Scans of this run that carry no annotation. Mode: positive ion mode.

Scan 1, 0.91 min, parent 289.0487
(279.0647, 29)
(262.0571, 6)
(261.0542, 100)
(243.0446, 7)
(235.0754, 10)
(217.0652, 19)
(192.0327, 9)
(90.9766, 4)
(84.9597, 9)
(56.9651, 5)

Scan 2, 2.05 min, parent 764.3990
(591.3184, 5)
(468.2478, 7)
(393.2157, 5)
(392.2324, 8)
(347.1601, 3)
(269.1645, 24)
(257.1635, 4)
(245.1655, 8)
(243.1489, 11)
(201.0949, 4)
(200.0917, 100)
(154.0865, 4)
(148.0757, 71)
(136.0760, 4)
(134.0963, 5)
(94.0650, 7)

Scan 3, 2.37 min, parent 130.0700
(113.9637, 29)
(96.0093, 12)
(88.9525, 5)
(87.0441, 4)
(87.0041, 100)
(86.0064, 4)
(84.0809, 18)
(77.9988, 8)

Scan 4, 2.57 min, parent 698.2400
(698.2366, 5)
(529.1628, 19)
(528.1554, 17)
(500.1563, 7)
(499.1526, 46)
(470.1491, 4)
(375.0729, 14)
(374.0688, 100)
(373.0627, 4)
(364.0846, 3)
(363.0774, 4)
(356.0578, 6)
(346.0735, 7)
(315.0546, 3)
(311.1379, 5)
(200.0916, 8)
(94.0652, 4)

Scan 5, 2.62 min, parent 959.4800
(591.3195, 5)
(392.2351, 6)
(391.2192, 4)
(390.2180, 11)
(346.1494, 9)
(345.1447, 100)
(333.1446, 17)
(299.1393, 5)
(257.1644, 36)
(255.1494, 6)
(246.1493, 3)
(245.1647, 21)
(243.1492, 6)
(200.0917, 57)
(198.0759, 11)
(170.0820, 3)
(154.0868, 5)
(148.0757, 52)
(94.0652, 6)

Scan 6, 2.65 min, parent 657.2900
(440.1984, 6)
(439.2404, 3)
(345.1443, 5)
(304.1745, 6)
(303.1694, 6)
(255.1488, 7)
(202.0971, 4)
(201.0951, 20)
(200.0917, 62)
(180.1019, 5)
(154.0862, 5)
(149.0792, 38)
(148.0757, 100)
(136.0758, 4)
(94.0651, 12)

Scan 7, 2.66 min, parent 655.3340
(438.2386, 4)
(303.1696, 10)
(291.1699, 4)
(200.0917, 60)
(180.1020, 4)
(154.0863, 5)
(149.0793, 4)
(148.0757, 100)
(94.0651, 10)

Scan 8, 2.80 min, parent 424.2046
(424.2043, 14)
(396.0657, 3)
(351.1516, 3)
(300.1824, 16)
(299.1743, 4)
(268.1515, 7)
(267.1488, 100)
(252.1255, 7)
(238.1086, 3)
(225.1395, 6)
(200.0917, 7)
(148.0753, 4)
(122.0599, 4)
(94.0652, 6)

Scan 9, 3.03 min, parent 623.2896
(346.1477, 10)
(345.1446, 100)
(333.1441, 3)
(317.1489, 4)
(299.1384, 7)
(291.1518, 4)
(257.1644, 4)
(200.0916, 6)
(198.0760, 20)
(170.0811, 4)
(148.0756, 9)
(134.0963, 7)

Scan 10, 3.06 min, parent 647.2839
(647.2876, 49)
(613.3016, 9)
(490.2314, 5)
(449.2067, 7)
(448.2028, 57)
(414.2149, 33)
(357.1423, 11)
(301.1327, 9)
(295.0726, 8)
(291.1461, 26)
(267.1469, 6)
(255.1491, 3)
(249.0657, 3)
(223.0773, 4)
(222.0739, 100)
(200.0916, 11)
(160.0732, 9)
(148.0757, 5)

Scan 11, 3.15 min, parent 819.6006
(410.3264, 13)
(393.3192, 12)
(392.3160, 100)
(375.3089, 5)
(374.3053, 48)
(357.2788, 25)

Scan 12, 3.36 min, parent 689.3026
(393.2308, 3)
(392.2334, 20)
(346.1507, 3)
(345.1444, 7)
(272.1388, 3)
(257.1646, 9)
(255.1489, 8)
(245.1646, 28)
(244.1573, 4)
(243.1493, 10)
(200.0917, 100)
(154.0863, 4)
(148.0757, 93)
(136.0758, 4)
(94.0652, 12)

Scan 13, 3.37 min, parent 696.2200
(696.2102, 24)
(653.2024, 6)
(576.4473, 5)
(565.3543, 5)
(498.1365, 21)
(497.1351, 100)
(496.1252, 7)
(495.1099, 7)
(469.1421, 22)
(457.9065, 6)
(456.1277, 6)
(444.1317, 5)
(443.1310, 5)
(442.1253, 6)
(441.1097, 5)
(345.1456, 9)
(257.1645, 6)
(255.1490, 22)
(253.1315, 9)
(243.1489, 5)
(242.0687, 6)
(200.0916, 31)
(180.1021, 25)
(168.1021, 5)
(166.0862, 10)
(148.0757, 8)
(146.0578, 5)
(134.0958, 5)
(113.9682, 4)
(94.0652, 17)

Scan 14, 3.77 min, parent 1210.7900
(820.5115, 19)
(819.5040, 27)
(569.1725, 5)
(544.3428, 6)
(466.2562, 20)
(465.2541, 54)
(448.2463, 27)
(447.2415, 100)
(430.2372, 9)
(429.2341, 54)
(426.1194, 6)
(417.1785, 6)
(68.8868, 4)
(66.0682, 4)
(56.9331, 4)

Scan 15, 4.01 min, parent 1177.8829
(375.2895, 7)
(358.2824, 12)
(357.2791, 100)
(339.2685, 10)
(321.2575, 3)
(215.1796, 4)
(195.1381, 3)

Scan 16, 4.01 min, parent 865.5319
(475.2373, 15)
(474.2411, 11)
(473.2388, 48)
(472.2268, 5)
(471.2244, 5)
(438.2660, 5)
(437.2631, 23)
(436.2516, 11)
(435.2481, 19)
(413.2660, 6)
(82.9450, 52)
(80.9480, 100)

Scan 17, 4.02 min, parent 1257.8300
(476.2396, 7)
(475.2362, 42)
(474.2360, 33)
(473.2347, 77)
(472.2281, 15)
(471.2234, 21)
(438.2666, 7)
(437.2632, 25)
(436.2505, 23)
(435.2478, 40)
(414.2733, 5)
(413.2659, 12)
(305.9031, 4)
(201.0770, 3)
(136.1791, 3)
(82.9451, 77)
(80.9480, 100)
(62.0926, 3)

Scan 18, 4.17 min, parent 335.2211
(335.2195, 100)
(317.2117, 9)
(299.1997, 10)
(286.3213, 6)
(175.0970, 7)
(173.1324, 11)
(171.1169, 8)
(163.1112, 9)
(161.0963, 12)
(159.1169, 12)
(147.1169, 7)
(145.1013, 12)
(135.0798, 6)
(133.1015, 28)
(131.0858, 10)
(121.1015, 11)
(119.0856, 29)
(117.0697, 9)
(113.0597, 6)
(111.0807, 8)
(111.0265, 6)
(109.1012, 24)
(109.0651, 7)
(107.0856, 21)
(105.0703, 21)
(95.0855, 12)
(95.0495, 11)
(93.0701, 33)
(91.0544, 9)
(83.0857, 13)
(81.0700, 29)
(79.0544, 12)
(69.0703, 24)
(67.0546, 11)
(57.0341, 6)
(55.0548, 10)

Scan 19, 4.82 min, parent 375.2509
(375.2506, 100)
(82.9448, 3)
(81.0701, 3)
(80.9481, 10)
(76.8884, 2)
(75.1074, 2)

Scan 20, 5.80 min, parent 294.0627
(294.0633, 45)
(281.0548, 16)
(267.0715, 7)
(266.0685, 100)
(249.0654, 22)
(221.0706, 7)
(184.8890, 9)
(90.9768, 12)
(80.9479, 3)

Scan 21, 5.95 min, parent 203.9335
(187.0979, 8)
(162.9069, 45)
(162.1023, 9)
(162.0429, 100)
(139.0267, 16)
(138.0551, 5)
(126.0548, 5)
(122.0711, 3)
(121.0160, 11)

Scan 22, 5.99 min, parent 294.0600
(294.0631, 52)
(281.0548, 8)
(267.0731, 7)
(266.0683, 100)
(249.0663, 6)
(220.0635, 4)

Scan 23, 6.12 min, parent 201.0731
(201.0734, 100)
(128.1432, 28)
(100.0752, 2)
(82.0461, 2)

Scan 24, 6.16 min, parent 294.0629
(294.0629, 60)
(267.0721, 6)
(266.0685, 100)
(248.0582, 6)

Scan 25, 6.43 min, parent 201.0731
(201.0737, 100)
(178.9585, 13)
(132.9672, 14)
(128.1433, 62)
(114.9564, 31)

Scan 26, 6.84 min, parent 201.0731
(201.0733, 100)
(161.0945, 4)
(160.0871, 4)
(128.1433, 9)
(100.0755, 2)

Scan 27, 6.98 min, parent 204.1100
(204.1134, 54)
(187.0982, 9)
(186.1031, 12)
(163.0976, 21)
(162.9982, 13)
(162.9069, 20)
(162.1029, 13)
(162.0428, 100)
(139.0269, 12)
(122.0719, 6)
(121.0161, 8)
(90.9765, 28)
(64.9775, 5)

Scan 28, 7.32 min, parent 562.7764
(259.8501, 5)
(226.9516, 19)
(158.9641, 54)
(104.0855, 4)
(90.9766, 100)
(64.9778, 5)

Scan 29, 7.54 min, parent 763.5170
(101.0710, 100)
(60.0448, 10)
(59.0608, 37)

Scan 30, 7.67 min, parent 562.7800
(561.1167, 7)
(397.2073, 6)
(358.3829, 5)
(249.8125, 6)
(226.9522, 24)
(162.9982, 7)
(161.1791, 5)
(158.9642, 66)
(90.9766, 100)
(60.9492, 5)

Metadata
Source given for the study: environmental samples
Instrument: Q Exactive
Preparation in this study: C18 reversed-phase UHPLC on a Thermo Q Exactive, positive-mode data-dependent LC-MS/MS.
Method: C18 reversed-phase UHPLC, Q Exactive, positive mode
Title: EMP 500 Metabolomics
MassIVE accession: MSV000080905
